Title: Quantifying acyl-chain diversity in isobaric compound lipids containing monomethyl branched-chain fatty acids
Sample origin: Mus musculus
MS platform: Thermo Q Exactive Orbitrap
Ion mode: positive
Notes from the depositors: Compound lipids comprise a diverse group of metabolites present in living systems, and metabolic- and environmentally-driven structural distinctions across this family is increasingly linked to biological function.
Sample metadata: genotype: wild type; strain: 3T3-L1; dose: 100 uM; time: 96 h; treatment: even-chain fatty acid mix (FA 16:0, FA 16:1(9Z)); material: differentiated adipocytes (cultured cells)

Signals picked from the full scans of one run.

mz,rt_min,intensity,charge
1648.4608,26.04,4.6e5,1
750.5577,26.04,3.9e5,-
792.7433,26.05,3.8e6,1
507.4766,26.05,1.6e6,-
856.7781,26.05,8.8e5,1
1700.4910,26.05,6.7e5,1
919.7718,26.05,5.0e5,-
495.4764,26.05,4.5e5,-
678.4778,26.05,3.6e5,-
737.7013,26.05,3.5e5,-
1674.4706,26.05,3.3e5,1
914.8153,26.06,3.9e6,-
492.4040,26.06,3.6e6,1
436.3414,26.06,3.1e6,1
952.8316,26.06,2.5e6,1
450.3571,26.06,1.9e6,1
754.7273,26.06,1.4e6,1
413.2654,26.06,1.2e6,1
931.7743,26.06,8.6e5,1
481.4607,26.06,7.8e5,1
448.3496,26.06,5.1e5,-
934.8226,26.06,4.9e5,-
509.4559,26.06,4.2e5,-
240.2681,26.06,4.2e5,-
1073.9495,26.06,3.8e5,-
872.7176,26.06,3.8e5,-
886.7903,26.06,3.7e5,-
923.7452,26.08,1.5e6,1
537.5218,26.08,1.2e6,1
902.8908,26.08,9.2e5,-
942.8446,26.08,6.4e5,-
1792.5507,26.08,5.4e5,1
885.7893,26.08,3.7e5,-
534.4511,26.08,3.4e5,-
986.9096,26.09,3.8e6,1
944.8625,26.09,2.9e6,1
896.8059,26.09,1.9e6,1
766.7278,26.11,4.2e5,-
590.4256,26.11,3.7e5,-
1766.5393,26.12,1.1e6,1
